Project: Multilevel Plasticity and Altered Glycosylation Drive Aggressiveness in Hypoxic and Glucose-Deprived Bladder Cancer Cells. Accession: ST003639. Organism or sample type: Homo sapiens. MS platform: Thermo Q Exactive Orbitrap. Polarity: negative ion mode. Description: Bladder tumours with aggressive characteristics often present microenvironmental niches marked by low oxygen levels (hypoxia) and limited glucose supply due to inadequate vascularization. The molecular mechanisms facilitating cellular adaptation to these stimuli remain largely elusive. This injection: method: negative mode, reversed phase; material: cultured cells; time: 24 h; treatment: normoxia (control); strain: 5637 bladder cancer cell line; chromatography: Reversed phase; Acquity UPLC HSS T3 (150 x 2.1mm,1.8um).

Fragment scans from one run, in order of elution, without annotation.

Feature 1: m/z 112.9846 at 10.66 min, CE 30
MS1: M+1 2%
68.9946 (100)

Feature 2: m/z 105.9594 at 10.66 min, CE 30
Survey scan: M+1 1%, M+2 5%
65.0133 (5), 73.9938 (2), 77.0252 (2), 77.0885 (2), 78.0623 (2), 83.9346 (2), 88.8677 (2), 105.9595 (100)

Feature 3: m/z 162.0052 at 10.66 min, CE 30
61.9871 (8), 66.0085 (13), 115.9198 (100), 116.9199 (8), 118.0151 (20), 118.9919 (3)

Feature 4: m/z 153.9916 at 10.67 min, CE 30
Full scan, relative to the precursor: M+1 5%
85.0033 (53), 87.9994 (100), 96.9593 (5), 102.0298 (4), 103.9944 (5), 127.0253 (80), 153.9917 (68)

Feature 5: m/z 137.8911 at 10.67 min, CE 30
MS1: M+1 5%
52.8927 (3), 65.9975 (6), 68.0021 (3), 77.9645 (8), 79.9563 (6), 96.9592 (76), 108.0211 (6), 137.8912 (100)

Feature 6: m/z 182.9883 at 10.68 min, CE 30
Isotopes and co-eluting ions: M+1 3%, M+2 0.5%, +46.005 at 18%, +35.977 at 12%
68.9946 (62), 112.9847 (100)

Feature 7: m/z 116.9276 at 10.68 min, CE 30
66.0086 (16), 90.0086 (3), 99.9248 (28), 100.9248 (2), 116.9277 (100)

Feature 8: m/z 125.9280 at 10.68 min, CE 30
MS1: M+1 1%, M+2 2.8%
75.6789 (1), 78.2071 (1), 125.9281 (100)

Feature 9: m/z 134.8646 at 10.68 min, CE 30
99.9248 (25), 134.8649 (100)

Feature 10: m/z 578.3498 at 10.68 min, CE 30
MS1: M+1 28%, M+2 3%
61.9871 (100), 165.1197 (5), 432.0831 (3)

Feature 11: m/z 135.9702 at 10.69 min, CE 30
58.9823 (3), 65.0134 (29), 65.9973 (17), 66.0085 (22), 79.9560 (5), 80.9640 (17), 93.0196 (19), 99.9252 (13), 100.9249 (5), 105.9596 (4), 135.9703 (100)

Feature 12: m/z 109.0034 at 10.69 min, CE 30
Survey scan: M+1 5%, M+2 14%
58.8872 (20), 58.9819 (18), 66.0083 (22), 74.9377 (20), 81.9923 (100), 109.0030 (38)

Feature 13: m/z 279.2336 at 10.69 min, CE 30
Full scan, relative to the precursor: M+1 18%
87.0275 (8), 165.1147 (15), 226.1724 (8), 279.2336 (100)

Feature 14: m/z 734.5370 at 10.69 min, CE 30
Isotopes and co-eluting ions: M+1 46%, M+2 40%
99.8941 (40), 103.9682 (43), 120.8826 (46), 160.0430 (51), 165.1130 (62), 298.9317 (49), 341.3993 (63), 396.3857 (50), 431.2496 (57), 432.0716 (70), 479.0959 (56), 660.4970 (100)

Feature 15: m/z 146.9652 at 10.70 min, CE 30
61.9871 (100)

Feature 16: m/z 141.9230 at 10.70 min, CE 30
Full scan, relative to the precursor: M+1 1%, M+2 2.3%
99.9248 (100), 100.9249 (6), 109.9332 (11), 141.9232 (5)

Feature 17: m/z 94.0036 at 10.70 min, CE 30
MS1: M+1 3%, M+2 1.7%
66.0085 (33), 77.9589 (15), 79.9561 (25), 94.0036 (100)

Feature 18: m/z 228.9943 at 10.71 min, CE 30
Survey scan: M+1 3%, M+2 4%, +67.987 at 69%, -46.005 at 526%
55.5932 (16), 56.8733 (16), 66.9024 (20), 69.3489 (19), 69.6544 (16), 71.8018 (17), 89.4142 (17), 92.1743 (18), 92.6273 (34), 111.7725 (18), 112.9849 (100), 151.6590 (19), 165.1104 (28), 198.3828 (19)

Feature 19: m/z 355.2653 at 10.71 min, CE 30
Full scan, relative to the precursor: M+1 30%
70.9749 (44), 77.9445 (46), 107.9668 (54), 165.1174 (100), 165.1647 (58), 239.0675 (57), 322.9880 (58), 355.2658 (100)

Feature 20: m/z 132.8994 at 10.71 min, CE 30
56.9286 (2), 65.9973 (4), 68.9946 (52), 71.0124 (3), 84.9689 (3), 90.0088 (4), 97.9303 (3), 106.0039 (3), 112.9846 (15), 115.0026 (5), 115.9200 (44), 122.9339 (2), 132.8996 (100)

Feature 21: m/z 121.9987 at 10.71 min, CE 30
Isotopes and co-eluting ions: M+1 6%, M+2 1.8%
54.3450 (10), 58.7733 (8), 61.9872 (47), 74.3920 (9), 92.6246 (26), 92.6304 (23), 96.0194 (100)

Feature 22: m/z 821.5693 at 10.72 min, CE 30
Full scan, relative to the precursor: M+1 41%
61.9872 (100), 165.0654 (3), 165.1106 (4), 165.1623 (3), 192.0272 (3), 225.0326 (4), 281.2481 (4), 432.0680 (6), 528.3726 (4), 577.7169 (4), 652.1598 (4), 660.4314 (6)

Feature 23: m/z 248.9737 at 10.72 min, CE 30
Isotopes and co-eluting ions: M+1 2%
122.9581 (4), 165.1115 (10), 196.8306 (5), 248.9745 (100)

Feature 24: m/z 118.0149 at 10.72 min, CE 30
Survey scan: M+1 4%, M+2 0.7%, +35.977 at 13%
66.0086 (100), 100.9250 (8), 118.0151 (75)

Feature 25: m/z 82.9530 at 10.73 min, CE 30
66.9580 (8), 82.9530 (100)

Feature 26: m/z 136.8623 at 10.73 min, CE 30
65.0133 (8), 66.0084 (23), 79.9562 (6), 99.9246 (30), 136.8625 (100)

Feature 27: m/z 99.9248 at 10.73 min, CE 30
57.0470 (1), 87.0404 (1), 99.9248 (100)

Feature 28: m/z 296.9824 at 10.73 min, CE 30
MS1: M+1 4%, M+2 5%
68.9945 (57), 96.0113 (4), 112.9847 (100), 113.0145 (4), 165.1098 (7), 165.1706 (5), 207.8260 (5), 281.1507 (4)

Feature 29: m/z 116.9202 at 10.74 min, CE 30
66.0086 (50), 90.0087 (13), 99.9248 (100), 100.9249 (10)

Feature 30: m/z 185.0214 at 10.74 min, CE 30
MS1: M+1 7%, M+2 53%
66.0083 (5), 75.9593 (3), 81.9184 (3), 90.0087 (100), 141.0905 (4), 158.0475 (6), 185.0220 (23)

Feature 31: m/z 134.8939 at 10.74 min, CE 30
93.0194 (1), 99.9249 (4), 111.8968 (1), 134.8939 (100)

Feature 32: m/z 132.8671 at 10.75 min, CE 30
55.0287 (1), 65.9972 (3), 68.9945 (25), 77.9481 (1), 87.1205 (1), 90.0086 (1), 91.0294 (1), 106.0407 (2), 112.9845 (6), 115.9198 (24), 116.9198 (1), 132.8671 (100)

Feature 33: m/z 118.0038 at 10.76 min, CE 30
66.0085 (100), 100.9249 (6), 118.0039 (20)

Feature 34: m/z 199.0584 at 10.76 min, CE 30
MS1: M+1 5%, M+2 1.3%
61.9871 (100), 165.1113 (4)

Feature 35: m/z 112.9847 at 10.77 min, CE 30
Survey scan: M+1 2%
68.9946 (100)

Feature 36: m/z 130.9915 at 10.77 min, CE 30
61.9872 (100)

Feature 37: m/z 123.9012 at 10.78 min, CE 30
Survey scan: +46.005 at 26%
65.9973 (16), 74.8874 (6), 83.0889 (6), 94.9798 (10), 96.0193 (66), 96.9589 (17), 123.9016 (100)

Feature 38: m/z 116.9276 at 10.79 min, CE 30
66.0085 (17), 90.0085 (3), 99.9248 (24), 100.9248 (2), 116.9277 (100)

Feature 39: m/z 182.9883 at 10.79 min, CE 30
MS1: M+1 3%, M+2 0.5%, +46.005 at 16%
68.9946 (58), 112.9847 (100)

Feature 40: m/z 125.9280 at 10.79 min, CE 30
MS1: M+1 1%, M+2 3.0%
50.0381 (1), 79.9567 (1), 125.9281 (100)

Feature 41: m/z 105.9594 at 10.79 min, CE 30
53.2012 (1), 58.5224 (1), 65.0132 (6), 66.3745 (1), 99.7409 (1), 105.9595 (100)

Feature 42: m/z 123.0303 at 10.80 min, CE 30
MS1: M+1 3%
57.9741 (5), 68.9477 (6), 79.9563 (12), 80.0007 (6), 94.0792 (6), 96.0192 (100), 116.9382 (7)

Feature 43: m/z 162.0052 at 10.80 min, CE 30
61.9871 (5), 66.0086 (16), 115.9199 (100), 116.9199 (6), 118.0151 (21), 118.9917 (4)

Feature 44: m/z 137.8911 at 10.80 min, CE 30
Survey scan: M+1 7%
58.0285 (4), 77.9643 (14), 80.9641 (7), 96.9591 (88), 108.0209 (5), 129.0336 (4), 137.8911 (100)

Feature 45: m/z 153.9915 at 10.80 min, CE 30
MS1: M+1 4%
55.0304 (4), 61.9866 (4), 85.0032 (46), 87.9993 (100), 103.9943 (6), 127.0253 (48), 153.9916 (78)

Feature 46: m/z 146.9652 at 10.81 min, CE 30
61.9872 (100)

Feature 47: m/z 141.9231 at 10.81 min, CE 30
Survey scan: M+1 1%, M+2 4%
99.9248 (100), 100.9249 (6), 109.9330 (11), 141.9230 (5)

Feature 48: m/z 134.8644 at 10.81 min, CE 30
99.9249 (44), 134.8654 (100)

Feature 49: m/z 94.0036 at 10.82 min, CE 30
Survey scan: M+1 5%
65.9971 (14), 66.0084 (35), 79.9562 (26), 81.9040 (13), 82.8907 (15), 94.0035 (100)

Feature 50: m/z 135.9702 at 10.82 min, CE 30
61.9867 (3), 65.0130 (19), 65.9972 (4), 66.0084 (13), 80.9641 (6), 87.9992 (4), 93.0197 (26), 99.9248 (14), 100.9247 (4), 130.9024 (3), 135.9703 (100)

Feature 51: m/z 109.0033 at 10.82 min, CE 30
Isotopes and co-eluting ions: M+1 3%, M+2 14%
81.9923 (100), 99.9255 (31), 109.0033 (50)

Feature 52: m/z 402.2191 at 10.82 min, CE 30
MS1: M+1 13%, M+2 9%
96.9592 (39), 165.1029 (4), 265.1487 (100), 298.1219 (4), 341.4044 (4)

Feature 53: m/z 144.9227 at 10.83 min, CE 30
62.9877 (3), 66.0085 (5), 80.9946 (100), 94.0038 (5), 115.9198 (70), 118.0146 (4), 137.9226 (4)

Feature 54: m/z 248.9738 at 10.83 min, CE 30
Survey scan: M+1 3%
80.9513 (3), 90.0154 (4), 99.0906 (4), 119.8634 (4), 135.8571 (4), 154.1652 (4), 154.1780 (4), 161.8965 (4), 165.0558 (4), 165.1096 (7), 248.9740 (100)

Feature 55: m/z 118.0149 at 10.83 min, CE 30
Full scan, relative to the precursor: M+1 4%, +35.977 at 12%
66.0086 (100), 100.9249 (6), 118.0150 (74)

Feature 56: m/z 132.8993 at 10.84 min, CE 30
68.9946 (40), 90.0085 (4), 112.9845 (13), 115.9199 (47), 132.8995 (100)

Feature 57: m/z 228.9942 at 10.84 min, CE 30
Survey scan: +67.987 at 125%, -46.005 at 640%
51.9485 (41), 68.9945 (69), 70.0726 (41), 112.9849 (100), 165.1063 (84), 220.1394 (42)

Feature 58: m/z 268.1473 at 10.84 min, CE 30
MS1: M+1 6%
96.9591 (15), 98.9545 (100), 98.9627 (18), 268.1483 (55)

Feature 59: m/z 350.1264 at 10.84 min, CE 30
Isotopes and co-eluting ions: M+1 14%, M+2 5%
61.9871 (9), 96.9591 (53), 265.1486 (100), 350.1272 (10)

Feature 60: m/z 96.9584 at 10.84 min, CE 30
56.6892 (3), 60.6169 (3), 62.2133 (3), 74.5005 (4), 93.0858 (4), 96.9590 (100)

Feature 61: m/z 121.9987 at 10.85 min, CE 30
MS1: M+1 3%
61.9869 (12), 66.9234 (8), 66.9370 (8), 79.9562 (12), 96.0193 (100)

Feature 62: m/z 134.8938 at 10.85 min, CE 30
99.9249 (4), 128.8636 (1), 134.8939 (100)

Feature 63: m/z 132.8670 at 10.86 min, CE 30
65.9971 (2), 68.9946 (23), 77.0135 (2), 82.0856 (2), 92.0114 (2), 97.9301 (2), 112.9847 (12), 115.0030 (2), 115.8772 (2), 115.9200 (19), 132.8671 (100)

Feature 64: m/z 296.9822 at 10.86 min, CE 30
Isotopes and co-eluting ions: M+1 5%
55.0264 (3), 68.9946 (54), 99.0188 (4), 112.9847 (100), 165.1077 (4), 183.0119 (63)

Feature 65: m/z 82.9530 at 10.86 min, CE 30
66.9580 (6), 82.9530 (100)

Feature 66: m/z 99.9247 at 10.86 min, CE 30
81.4613 (1), 88.0896 (1), 92.6286 (2), 99.9248 (100)

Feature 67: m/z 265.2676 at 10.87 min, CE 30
96.9591 (100)

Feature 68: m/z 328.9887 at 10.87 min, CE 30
79.9443 (11), 85.0698 (11), 126.1456 (15), 144.9916 (100), 165.0991 (22), 165.1121 (14)

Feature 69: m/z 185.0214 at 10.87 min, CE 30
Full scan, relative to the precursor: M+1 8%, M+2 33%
66.0085 (4), 90.0087 (100), 114.9886 (3), 149.8474 (3), 158.0471 (4), 165.0579 (3), 165.0996 (4), 185.0213 (22)

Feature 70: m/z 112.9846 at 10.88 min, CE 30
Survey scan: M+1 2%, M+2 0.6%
68.9945 (100)

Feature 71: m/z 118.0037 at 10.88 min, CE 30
66.0086 (100), 100.9250 (4), 118.0041 (20)

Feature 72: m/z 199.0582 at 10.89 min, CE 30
57.9742 (3), 61.9871 (100), 136.8619 (3), 165.1026 (3)

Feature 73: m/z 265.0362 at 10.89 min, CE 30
96.9591 (100)

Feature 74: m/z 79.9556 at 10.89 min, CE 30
51.5536 (7), 51.9140 (8), 61.9873 (12), 65.3442 (8), 65.5618 (8), 79.9562 (100)

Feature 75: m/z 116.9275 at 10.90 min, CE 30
66.0086 (26), 90.0087 (6), 99.9248 (24), 100.9248 (3), 116.9277 (100)

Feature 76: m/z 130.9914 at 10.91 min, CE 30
61.9872 (100)

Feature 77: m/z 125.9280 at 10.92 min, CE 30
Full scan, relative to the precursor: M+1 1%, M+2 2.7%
57.0367 (1), 94.9797 (1), 96.9590 (2), 125.9281 (100)

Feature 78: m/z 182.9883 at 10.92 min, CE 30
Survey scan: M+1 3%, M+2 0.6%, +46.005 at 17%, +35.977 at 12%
68.9945 (61), 112.9847 (100)

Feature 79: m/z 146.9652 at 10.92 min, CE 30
61.9872 (100)

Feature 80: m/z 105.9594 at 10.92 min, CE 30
65.0132 (8), 76.7233 (1), 100.2861 (1), 105.9595 (100)

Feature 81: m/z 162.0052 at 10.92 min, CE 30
61.9870 (7), 66.0086 (22), 115.9198 (100), 116.9200 (8), 118.0150 (33), 118.9917 (6)

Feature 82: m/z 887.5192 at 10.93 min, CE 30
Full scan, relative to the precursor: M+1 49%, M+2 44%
71.0492 (8), 85.0650 (9), 130.0868 (15), 159.0079 (6), 165.0546 (10), 165.1046 (12), 186.1508 (9), 230.1404 (100), 432.0937 (9), 636.5742 (8), 692.3272 (8), 783.8423 (10), 788.1854 (14)

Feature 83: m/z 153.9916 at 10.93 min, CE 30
85.0032 (19), 87.9993 (100), 126.9913 (3), 127.0251 (37), 153.9915 (79)

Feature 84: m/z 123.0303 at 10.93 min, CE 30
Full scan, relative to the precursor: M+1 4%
64.0050 (7), 65.9972 (10), 79.9561 (14), 96.0193 (100), 118.0965 (5)

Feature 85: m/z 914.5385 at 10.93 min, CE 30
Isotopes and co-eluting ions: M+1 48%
85.1219 (71), 142.1349 (91), 165.0581 (88), 165.1019 (89), 322.0595 (100)

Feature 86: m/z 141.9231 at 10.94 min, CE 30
99.9248 (100), 100.9249 (7), 109.9331 (12), 141.9231 (6)

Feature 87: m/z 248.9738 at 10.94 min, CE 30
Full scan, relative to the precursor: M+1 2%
90.9829 (3), 101.0948 (3), 165.0773 (4), 165.0996 (6), 165.1549 (4), 185.9957 (3), 248.9739 (100)

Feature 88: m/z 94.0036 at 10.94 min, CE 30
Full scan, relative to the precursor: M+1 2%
52.2565 (7), 55.3623 (6), 66.0086 (31), 79.9561 (12), 94.0036 (100)

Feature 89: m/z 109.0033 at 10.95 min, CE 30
58.9523 (17), 65.0135 (19), 81.9924 (100), 99.9248 (38), 109.0033 (85)

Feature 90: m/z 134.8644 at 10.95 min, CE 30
99.9248 (40), 134.8652 (100)

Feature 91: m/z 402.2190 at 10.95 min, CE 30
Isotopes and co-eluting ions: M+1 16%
81.0248 (4), 88.9100 (4), 96.9590 (39), 165.1056 (7), 165.1541 (5), 265.1491 (100), 266.1525 (7), 349.1396 (5)
